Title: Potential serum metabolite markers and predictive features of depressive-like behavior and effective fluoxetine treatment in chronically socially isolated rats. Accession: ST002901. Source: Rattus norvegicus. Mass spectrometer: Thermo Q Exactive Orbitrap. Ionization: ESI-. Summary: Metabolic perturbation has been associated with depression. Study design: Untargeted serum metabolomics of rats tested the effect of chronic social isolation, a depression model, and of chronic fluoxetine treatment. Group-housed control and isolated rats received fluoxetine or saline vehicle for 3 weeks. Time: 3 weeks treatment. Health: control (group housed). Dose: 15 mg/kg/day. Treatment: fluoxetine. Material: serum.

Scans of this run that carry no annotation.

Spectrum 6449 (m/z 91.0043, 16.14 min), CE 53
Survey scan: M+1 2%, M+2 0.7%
69.1010 100
60.9387 94
54.6511 83

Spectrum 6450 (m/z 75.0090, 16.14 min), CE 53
75.0090 100
62.0062 8
59.2290 7
67.2568 6

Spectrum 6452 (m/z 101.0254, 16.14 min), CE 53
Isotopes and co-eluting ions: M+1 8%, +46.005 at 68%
73.0297 100
59.0138 88
79.0501 62
99.0481 60

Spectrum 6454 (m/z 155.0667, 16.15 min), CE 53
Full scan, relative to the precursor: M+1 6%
93.0465 100
139.0417 44
95.0531 31
94.0501 30
116.9137 29
122.8364 29
91.9774 27
63.9297 25
119.8767 24
51.9045 20

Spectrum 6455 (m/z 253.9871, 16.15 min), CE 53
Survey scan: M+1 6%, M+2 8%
81.0464 100
93.0468 95
130.0900 93
113.1378 85

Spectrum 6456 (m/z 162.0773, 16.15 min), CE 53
99.0543 100
100.0578 56
99.0602 37
144.0474 28
86.0461 20
91.0735 18
87.0536 16
58.9592 13

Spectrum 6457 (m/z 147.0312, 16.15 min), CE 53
85.0299 100
87.0092 97
57.0340 90
57.0567 58

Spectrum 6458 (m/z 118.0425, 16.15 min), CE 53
118.0429 100
74.0251 90
87.9669 58
72.0090 51
86.0459 51
55.9135 40

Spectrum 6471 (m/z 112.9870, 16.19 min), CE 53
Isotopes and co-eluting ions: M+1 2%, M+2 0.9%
68.9958 100
74.0348 7
62.0030 6
98.2164 5

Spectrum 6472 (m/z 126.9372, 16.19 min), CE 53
82.9467 100
71.6405 29
90.5910 27
55.0192 26

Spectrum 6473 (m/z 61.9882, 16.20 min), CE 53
61.9884 100

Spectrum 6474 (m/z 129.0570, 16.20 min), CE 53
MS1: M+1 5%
84.9438 100
91.9746 78
111.5892 34
69.2640 32
87.5089 32
61.6012 32
51.5986 26

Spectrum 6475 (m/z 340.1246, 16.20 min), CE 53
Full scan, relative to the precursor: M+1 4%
93.0466 100
154.0635 87
163.0746 86
340.1254 71
100.0578 43
54.9944 39
101.0526 35
71.9226 34

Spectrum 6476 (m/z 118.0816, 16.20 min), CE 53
118.0817 100
74.0252 55
79.6677 31
103.5559 29

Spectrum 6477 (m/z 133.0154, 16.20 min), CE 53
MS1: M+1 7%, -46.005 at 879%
115.0051 100
71.0138 87
133.0157 43
51.4746 34
51.0907 31

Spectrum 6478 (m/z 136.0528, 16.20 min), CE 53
91.9742 100
121.0960 50
60.4288 43

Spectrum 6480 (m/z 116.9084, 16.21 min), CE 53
73.0296 100
99.9271 95
104.1201 44
105.1153 42
83.9029 39

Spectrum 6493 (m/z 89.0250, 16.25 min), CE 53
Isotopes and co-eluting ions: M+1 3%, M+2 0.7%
89.0252 100
71.0140 3
87.0096 2

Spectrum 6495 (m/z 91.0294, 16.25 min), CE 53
91.0296 100
56.4648 42
67.1334 33
57.7957 32
69.9620 29

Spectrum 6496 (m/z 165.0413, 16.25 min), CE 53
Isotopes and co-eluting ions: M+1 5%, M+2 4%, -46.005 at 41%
75.0094 100
76.9276 99
97.0967 97
57.0539 77

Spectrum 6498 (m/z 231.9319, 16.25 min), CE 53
133.3545 100
86.5693 89
230.3582 88
225.4457 87
117.8092 86
99.9271 85
122.6015 82
55.5952 81
108.7104 81
87.8376 76

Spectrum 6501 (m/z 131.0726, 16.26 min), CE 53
85.0666 100
131.0728 79
78.9150 64
82.8911 63
77.8700 60

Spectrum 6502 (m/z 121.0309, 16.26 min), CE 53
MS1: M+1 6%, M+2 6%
121.0305 100
106.3488 22
75.7669 21
110.1970 19
53.9667 19
94.4020 19
83.4694 19
74.6756 18
70.3840 18

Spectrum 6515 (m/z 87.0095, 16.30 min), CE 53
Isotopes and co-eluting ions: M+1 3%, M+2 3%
87.0094 100
84.8076 19
78.6801 16

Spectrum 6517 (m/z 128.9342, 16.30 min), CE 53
84.9436 100
64.0308 39
104.7008 36
85.2687 33

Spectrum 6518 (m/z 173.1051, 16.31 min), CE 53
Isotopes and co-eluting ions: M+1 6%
131.0838 100
154.9491 10
100.1519 7
98.5687 7
58.7477 7
62.7178 7
81.1002 7
57.5955 6

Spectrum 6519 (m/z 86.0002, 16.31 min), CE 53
86.0000 100
63.9050 48

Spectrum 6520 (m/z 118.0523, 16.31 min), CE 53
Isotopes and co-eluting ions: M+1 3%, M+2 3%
74.0251 100
118.0528 44
72.0096 41
82.9025 41

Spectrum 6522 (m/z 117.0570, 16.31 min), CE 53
99.9271 100
73.0296 81
86.5513 64
62.6570 44

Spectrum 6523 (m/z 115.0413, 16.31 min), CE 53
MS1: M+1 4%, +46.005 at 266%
97.3132 100
56.4332 96
50.2283 91
95.6008 91
66.9248 87
109.0941 87
54.1915 84
84.7883 82
54.0968 81

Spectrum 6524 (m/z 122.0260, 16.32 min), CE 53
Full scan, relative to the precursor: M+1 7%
94.0307 100
119.6817 91
98.4347 85
56.1085 81
53.4016 74

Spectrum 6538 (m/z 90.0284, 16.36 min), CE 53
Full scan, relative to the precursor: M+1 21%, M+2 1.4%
90.0285 100
72.0175 8
85.6007 6
62.6528 4

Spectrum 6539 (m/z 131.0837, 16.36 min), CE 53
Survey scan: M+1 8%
131.0839 100
87.0452 16
91.9745 15
78.3565 14
63.6413 11

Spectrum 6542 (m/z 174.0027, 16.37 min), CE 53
61.9882 100
132.0878 84
131.0842 32
103.0432 9

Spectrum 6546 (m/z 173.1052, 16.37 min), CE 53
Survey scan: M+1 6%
132.0875 100
61.9883 80
131.0840 33
91.9760 7
75.8986 7
55.0331 6

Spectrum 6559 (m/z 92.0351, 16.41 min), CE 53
92.0352 100
84.4339 6
52.3996 5
68.8380 4
63.8730 4
58.6371 4

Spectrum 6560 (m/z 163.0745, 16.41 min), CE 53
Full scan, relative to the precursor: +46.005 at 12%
100.0577 100
163.0749 85
145.0521 29
127.8577 20
135.8332 19

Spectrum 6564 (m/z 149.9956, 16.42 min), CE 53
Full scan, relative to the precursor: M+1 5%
149.9956 100
87.7519 80
57.7744 73
59.6349 72
88.6076 71
125.6946 70

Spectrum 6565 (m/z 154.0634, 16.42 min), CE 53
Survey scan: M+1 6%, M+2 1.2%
114.0575 100
124.3595 52
91.9753 51
58.8037 48
78.1399 45
50.7290 43
85.5231 40
58.0706 40
71.2709 40
59.6728 39
54.2761 35
51.5767 34

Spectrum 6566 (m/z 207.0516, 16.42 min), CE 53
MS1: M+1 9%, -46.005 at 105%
108.3970 100
93.7421 95
136.5645 95
85.0028 92
69.6992 88
90.6425 88
70.6982 84
64.2582 82
62.9114 77
54.6086 69

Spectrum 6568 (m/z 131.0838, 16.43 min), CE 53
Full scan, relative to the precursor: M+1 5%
82.3200 100
100.0827 90
86.5532 88
67.7752 86
82.0808 82
53.4470 80
63.2855 78
60.4155 75
54.1548 70

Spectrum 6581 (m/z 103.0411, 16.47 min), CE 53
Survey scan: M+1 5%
103.0412 100
59.0138 78
73.0298 75
57.0344 74
91.9730 43
63.0355 21

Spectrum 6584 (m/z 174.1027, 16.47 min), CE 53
132.0877 100
131.0839 35
157.0828 3

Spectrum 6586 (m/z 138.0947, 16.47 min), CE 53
138.0949 100
91.9735 28
117.9841 11
57.9853 10
90.0182 10

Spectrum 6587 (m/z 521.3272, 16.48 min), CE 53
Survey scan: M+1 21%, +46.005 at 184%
131.0840 100
347.2169 29
173.1056 27
91.9776 7
156.0783 6
269.1952 6
362.3755 6
296.7112 6
91.9726 5
453.4208 5
247.7639 5
217.2200 4

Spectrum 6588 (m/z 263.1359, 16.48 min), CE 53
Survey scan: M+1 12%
212.8997 100
250.0272 82
138.0951 79
103.0761 78
194.0585 73
83.0562 70
102.0172 64

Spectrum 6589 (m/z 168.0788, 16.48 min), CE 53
168.0789 100
151.0527 39
91.9732 25
72.0092 17
62.9706 14

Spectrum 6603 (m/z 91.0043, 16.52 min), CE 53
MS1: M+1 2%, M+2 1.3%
65.3205 100
60.1428 82

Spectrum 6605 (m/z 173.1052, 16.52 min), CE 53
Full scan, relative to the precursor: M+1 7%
133.0885 100
132.0876 22
118.9679 20
146.9626 14
90.9998 11
123.0480 10

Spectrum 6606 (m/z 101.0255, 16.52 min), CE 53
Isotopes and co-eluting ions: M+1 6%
91.9729 100
101.0254 99
73.0296 93
59.0137 63
91.9780 47

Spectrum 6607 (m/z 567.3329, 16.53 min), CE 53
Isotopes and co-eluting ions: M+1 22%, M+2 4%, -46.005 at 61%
351.5396 100
91.9725 93
71.3026 84
183.9892 80
97.2719 80
70.0941 73
50.1782 71
60.4800 70
70.5660 68
